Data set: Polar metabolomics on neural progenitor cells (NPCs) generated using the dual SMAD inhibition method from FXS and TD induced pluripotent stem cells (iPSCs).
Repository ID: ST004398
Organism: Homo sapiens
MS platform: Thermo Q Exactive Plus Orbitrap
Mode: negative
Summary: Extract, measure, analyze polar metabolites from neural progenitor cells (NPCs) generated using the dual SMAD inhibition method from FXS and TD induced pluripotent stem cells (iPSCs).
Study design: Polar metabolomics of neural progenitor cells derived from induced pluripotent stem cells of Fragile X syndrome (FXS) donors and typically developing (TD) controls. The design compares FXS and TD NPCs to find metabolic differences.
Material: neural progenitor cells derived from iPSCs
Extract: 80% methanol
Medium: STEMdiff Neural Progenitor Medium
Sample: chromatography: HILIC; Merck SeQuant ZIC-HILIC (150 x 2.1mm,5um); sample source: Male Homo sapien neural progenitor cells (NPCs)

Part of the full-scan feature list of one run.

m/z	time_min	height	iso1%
134.046	1.19	1.9e5	-
106.044	1.19	1.3e5	-
138.066	1.29	6.6e5	-
138.066	1.36	8.3e5	-
100.998	1.36	5.4e5	-
117.019	1.36	3.0e5	-
106.043	1.43	1.3e5	-
103.998	1.53	1.2e5	-
117.019	1.55	2.5e5	-
134.046	1.55	2.0e5	-
106.036	1.55	1.4e5	-
106.043	1.58	1.4e5	-
117.019	1.65	5.5e5	-
106.043	1.65	2.5e5	-
121.003	1.65	2.0e5	-
214.109	1.65	1.5e5	-
176.065	1.65	1.4e5	-
134.059	1.65	1.4e5	-
148.070	1.65	1.4e5	-
179.093	1.65	1.3e5	-
188.082	1.65	1.3e5	-
100.998	1.79	9.0e5	-
117.019	1.79	4.4e5	-
152.082	1.79	2.1e5	-
799.551	1.79	1.6e5	-
85.003	1.79	1.5e5	-
747.520	1.82	8.2e5	-
771.519	1.82	4.0e5	54
745.504	1.82	3.9e5	49
226.073	1.82	3.4e5	-
189.089	1.82	1.6e5	-
215.105	1.82	1.6e5	-
784.515	1.84	2.6e5	-
404.761	1.84	1.3e5	-
74.023	1.86	1.1e6	-
392.761	1.86	8.8e5	47
760.515	1.86	4.8e5	46
748.527	1.86	4.8e5	43
97.003	1.86	4.5e5	-
185.046	1.86	4.0e5	-
812.546	1.86	3.7e5	-
76.987	1.86	3.6e5	-
814.561	1.86	3.5e5	35
883.536	1.86	3.4e5	68
146.046	1.86	2.6e5	-
859.536	1.86	2.6e5	-
119.035	1.86	2.6e5	-
144.019	1.86	2.5e5	-
168.040	1.86	2.5e5	-
106.036	1.86	2.4e5	-
758.499	1.86	2.1e5	-
192.077	1.86	2.0e5	-
182.056	1.86	2.0e5	-
810.530	1.86	1.9e5	-
119.048	1.86	1.8e5	-
833.520	1.86	1.5e5	-
123.038	1.86	1.4e5	-
276.100	1.86	1.4e5	-
405.769	1.86	1.4e5	49
129.029	1.86	1.3e5	-
380.255	1.86	1.2e5	-
393.769	1.87	6.2e5	44
485.283	1.87	6.0e5	32
406.777	1.87	1.4e5	67
391.754	1.87	1.2e5	74
724.530	1.89	3.8e5	-
131.043	1.89	2.9e5	-
149.035	1.89	2.9e5	-
172.051	1.89	2.6e5	-
219.088	1.89	2.4e5	-
215.093	1.89	2.2e5	-
194.056	1.89	2.0e5	-
266.152	1.89	1.6e5	-
131.060	1.89	1.6e5	-
195.067	1.89	1.3e5	-
429.374	1.89	4.8e5	31
379.753	1.89	2.1e5	-
378.746	1.89	1.3e5	-
223.028	1.89	1.2e5	-
313.079	1.89	1.2e5	-
117.020	1.91	7.4e5	-
740.525	1.91	6.5e5	47
714.509	1.91	5.7e5	45
165.040	1.91	5.7e5	-
155.035	1.91	4.6e5	-
211.073	1.91	4.2e5	-
169.051	1.91	4.2e5	-
750.546	1.91	4.2e5	42
142.040	1.91	3.6e5	-
143.035	1.91	3.4e5	-
172.070	1.91	3.3e5	-
148.062	1.91	3.2e5	-
118.003	1.91	3.2e5	-
180.077	1.91	3.1e5	-
212.057	1.91	2.9e5	-
766.541	1.91	2.8e5	52
722.514	1.91	2.7e5	-
182.046	1.91	2.6e5	-
149.054	1.91	2.6e5	-
108.032	1.91	2.6e5	-
698.514	1.91	2.5e5	-
170.046	1.91	2.5e5	-
187.073	1.91	2.5e5	-
220.084	1.91	2.4e5	-
147.055	1.91	2.3e5	-
119.043	1.91	2.1e5	-
187.081	1.91	2.1e5	-
197.083	1.91	2.1e5	-
215.057	1.91	2.1e5	-
207.088	1.91	2.0e5	-
160.070	1.91	2.0e5	-
206.068	1.91	1.9e5	-
92.013	1.91	1.8e5	-
215.068	1.91	1.8e5	-
164.065	1.91	1.8e5	-
134.054	1.91	1.7e5	-
187.098	1.91	1.7e5	-
107.060	1.91	1.6e5	-
174.030	1.91	1.6e5	-
181.051	1.91	1.6e5	-
120.032	1.91	1.5e5	-
170.071	1.91	1.5e5	-
181.072	1.91	1.4e5	-
174.086	1.91	1.3e5	-
281.249	1.92	7.3e5	20
536.505	1.92	2.6e5	36
596.335	1.92	1.4e5	36
509.289	1.92	1.2e5	25
115.014	1.94	4.7e5	-
117.045	1.94	2.7e5	-
447.135	1.94	2.7e5	18
248.080	1.94	2.2e5	-
178.072	1.94	2.2e5	-
253.217	1.94	2.0e5	18
139.014	1.94	1.7e5	-
122.054	1.94	1.7e5	-
269.131	1.94	1.6e5	-
112.003	1.94	1.4e5	-
725.536	1.94	1.3e5	-
239.059	1.94	2.5e5	-
297.244	1.94	1.6e5	21
388.156	1.96	2.7e5	33
790.524	1.96	2.1e5	-
269.212	1.96	1.8e5	-
768.556	1.96	1.5e5	-
185.111	1.96	1.2e5	-
267.197	1.96	1.5e5	-
766.526	1.98	4.0e5	-
271.155	1.98	2.1e5	-
726.546	2.01	6.6e5	41
199.170	2.01	5.9e5	-
716.525	2.01	4.3e5	-
844.572	2.01	3.2e5	67
236.096	2.01	3.2e5	-
645.451	2.01	3.1e5	-
671.467	2.01	3.1e5	41
274.049	2.01	2.6e5	34
244.138	2.01	2.4e5	-
249.150	2.01	2.1e5	-
279.124	2.01	2.0e5	-
307.155	2.01	1.8e5	-
255.160	2.01	1.8e5	-
213.186	2.01	1.4e5	-
91.176	2.01	1.4e5	-
171.102	2.01	1.4e5	-
236.105	2.01	1.4e5	-
291.161	2.01	1.4e5	-
395.244	2.01	1.3e5	-
221.154	2.01	6.6e5	15
411.239	2.03	7.1e5	25
700.530	2.03	6.0e5	41
263.165	2.03	2.9e5	18
265.181	2.03	2.3e5	17
297.171	2.03	2.2e5	28
795.559	2.03	1.7e5	-
295.155	2.03	1.6e5	-
427.234	2.04	5.2e5	25
269.140	2.04	3.5e5	11
401.088	2.04	3.1e5	23
549.105	2.04	1.6e5	29
281.176	2.04	1.3e5	-
325.166	2.05	3.1e5	-
506.289	2.05	2.6e5	30
362.172	2.05	2.3e5	-
524.300	2.05	1.8e5	-
185.154	2.05	1.7e5	-
211.133	2.05	1.5e5	-
327.181	2.06	4.1e5	19
673.482	2.08	4.7e5	-
744.552	2.08	3.2e5	-
522.284	2.08	2.5e5	28
767.529	2.08	1.9e5	-
283.155	2.08	1.3e5	-
763.562	2.10	7.2e5	53
171.138	2.10	5.1e5	-
822.579	2.10	4.5e5	30
794.555	2.10	4.1e5	-
209.154	2.10	1.9e5	-
83.032	2.10	1.6e5	-
616.472	2.11	4.8e5	37
253.145	2.11	3.9e5	12
599.321	2.11	1.4e5	32
597.306	2.11	1.4e5	27
329.191	2.13	3.6e5	22
699.496	2.13	3.3e5	39
108.032	2.13	3.0e5	-
752.561	2.13	2.2e5	-
806.593	2.13	2.1e5	-
849.606	2.13	2.1e5	-
717.528	2.13	2.1e5	-
674.485	2.13	2.0e5	-
173.065	2.13	1.6e5	-
181.051	2.13	1.5e5	-
195.052	2.13	1.4e5	-
130.086	2.13	1.4e5	-
108.027	2.13	1.3e5	-
201.041	2.13	1.2e5	-
117.020	2.15	7.2e5	-
462.300	2.15	3.9e5	23
197.082	2.15	3.4e5	-
480.311	2.15	2.6e5	29
93.027	2.15	2.4e5	-
123.038	2.15	1.9e5	-
119.048	2.15	1.9e5	-
164.065	2.15	1.9e5	-
103.029	2.15	1.5e5	-
148.070	2.15	1.4e5	-
186.066	2.15	1.3e5	-
478.294	2.15	7.6e5	26
464.315	2.15	2.5e5	28
429.250	2.15	1.5e5	26
233.068	2.17	1.5e5	-
93.019	2.17	1.3e5	-
263.105	2.17	1.2e5	-
582.342	2.18	1.8e5	30
435.252	2.18	1.2e5	22
848.601	2.20	5.3e5	-
436.284	2.20	3.2e5	24
728.560	2.20	2.6e5	-
791.593	2.20	1.4e5	-
452.279	2.20	1.7e5	26
177.091	2.22	3.8e5	-
556.326	2.22	2.5e5	28
211.097	2.24	3.7e5	-
166.025	2.24	2.2e5	-
234.099	2.24	2.2e5	-
229.073	2.24	1.6e5	-
241.120	2.24	1.5e5	-
227.093	2.24	1.4e5	-
269.080	2.24	1.3e5	-
284.127	2.24	1.3e5	-
294.111	2.25	1.5e5	-
201.078	2.27	1.1e6	-
185.082	2.27	1.1e6	-
133.059	2.27	1.0e6	-
132.019	2.27	9.8e5	-
146.054	2.27	9.1e5	-
174.066	2.27	9.0e5	-
200.057	2.27	8.9e5	-
191.093	2.27	8.4e5	-
203.093	2.27	7.9e5	-
196.062	2.27	7.8e5	-
151.050	2.27	7.3e5	-
199.073	2.27	6.4e5	-
199.062	2.27	6.1e5	-
158.035	2.27	6.0e5	-
155.035	2.27	6.0e5	-
169.051	2.27	6.0e5	-
188.093	2.27	6.0e5	-
203.057	2.27	6.0e5	-
153.030	2.27	5.9e5	-
176.057	2.27	5.8e5	-
110.023	2.27	5.8e5	-
149.035	2.27	5.4e5	-
185.046	2.27	5.1e5	-
180.077	2.27	4.7e5	-
218.068	2.27	4.6e5	-
117.045	2.27	4.5e5	-
213.113	2.27	4.4e5	-
201.089	2.27	4.2e5	-
219.088	2.27	3.2e5	-
115.029	2.27	3.2e5	-
96.044	2.27	3.0e5	-
167.107	2.27	3.0e5	-
132.029	2.27	2.8e5	-
194.056	2.27	2.7e5	-
119.048	2.27	2.7e5	-
214.109	2.27	2.4e5	-
215.057	2.27	2.4e5	-
112.003	2.27	2.3e5	-
199.098	2.27	2.1e5	-
192.041	2.27	2.0e5	-
126.066	2.27	2.0e5	-
72.008	2.27	1.4e5	-
112.014	2.27	1.3e5	-
115.014	2.29	1.1e6	-
76.987	2.29	1.1e6	-
212.094	2.29	1.1e6	-
183.067	2.29	1.1e6	-
174.078	2.29	1.0e6	-
158.071	2.29	9.6e5	-
89.013	2.29	9.5e5	-
97.003	2.29	9.3e5	-
98.035	2.29	9.1e5	-
110.043	2.29	8.8e5	-
204.088	2.29	8.8e5	-
135.019	2.29	8.5e5	-
228.089	2.29	8.0e5	20
177.041	2.29	7.6e5	-
239.105	2.29	7.2e5	-
94.028	2.29	6.9e5	-
109.003	2.29	6.8e5	-
230.104	2.29	6.4e5	-
123.030	2.29	6.4e5	-
237.089	2.29	6.3e5	-
243.100	2.29	6.3e5	-
142.040	2.29	6.2e5	-
100.003	2.29	6.1e5	-
118.003	2.29	6.1e5	-
189.041	2.29	5.9e5	-
124.014	2.29	5.8e5	-
85.003	2.29	5.5e5	-
115.050	2.29	5.4e5	-
229.084	2.29	5.2e5	-
226.073	2.29	5.0e5	-
255.100	2.29	4.8e5	-
172.051	2.29	4.7e5	-
218.104	2.29	4.7e5	-
227.105	2.29	4.6e5	5
224.094	2.29	4.6e5	6
242.105	2.29	4.6e5	-
241.084	2.29	4.6e5	-
141.029	2.29	4.4e5	-
213.078	2.29	4.3e5	-
207.088	2.29	4.2e5	-
230.068	2.29	4.1e5	-
251.105	2.29	4.0e5	-
101.982	2.29	4.0e5	-
139.014	2.29	3.9e5	-
232.084	2.29	3.8e5	-
257.116	2.29	3.7e5	6
244.084	2.29	3.7e5	-
240.089	2.29	3.6e5	-
187.098	2.29	3.6e5	-
223.073	2.29	3.6e5	-
252.100	2.29	3.4e5	-
266.116	2.29	3.4e5	-
189.089	2.29	3.3e5	-
199.115	2.29	3.1e5	-
253.084	2.29	3.1e5	-
227.068	2.29	3.1e5	-
220.084	2.29	3.0e5	-
112.998	2.29	3.0e5	-
182.056	2.29	2.9e5	-
151.070	2.29	2.8e5	-
278.116	2.29	2.8e5	-
246.100	2.29	2.7e5	-
226.109	2.29	2.7e5	-
127.014	2.29	2.7e5	-
264.100	2.29	2.7e5	-
167.045	2.29	2.6e5	-
222.078	2.29	2.6e5	-
269.116	2.29	2.5e5	-
244.120	2.29	2.5e5	-
142.061	2.29	2.5e5	-
282.111	2.29	2.5e5	-
268.096	2.29	2.3e5	-
267.100	2.29	2.3e5	-
240.100	2.29	2.3e5	-
257.079	2.29	2.3e5	-
258.100	2.29	2.2e5	-
231.088	2.29	2.2e5	-
239.068	2.29	2.1e5	-
270.111	2.29	2.1e5	-
271.095	2.29	2.1e5	-
221.068	2.29	2.1e5	-
231.100	2.29	2.1e5	-
242.068	2.29	2.1e5	-
122.024	2.29	2.1e5	-
249.089	2.29	2.1e5	-
259.095	2.29	2.0e5	-
281.116	2.29	2.0e5	-
253.121	2.29	1.9e5	-
224.058	2.29	1.8e5	-
256.084	2.29	1.7e5	-
115.002	2.29	1.7e5	-
250.085	2.29	1.7e5	-
296.127	2.29	1.7e5	-
245.116	2.29	1.6e5	-
245.079	2.29	1.6e5	-
232.120	2.29	1.5e5	-
229.109	2.29	1.5e5	-
254.116	2.29	1.5e5	-
236.079	2.29	1.4e5	-
238.073	2.29	1.4e5	-
256.095	2.29	1.4e5	-
238.109	2.29	1.4e5	-
285.111	2.29	1.4e5	-
321.122	2.29	1.4e5	-
271.131	2.29	1.3e5	-
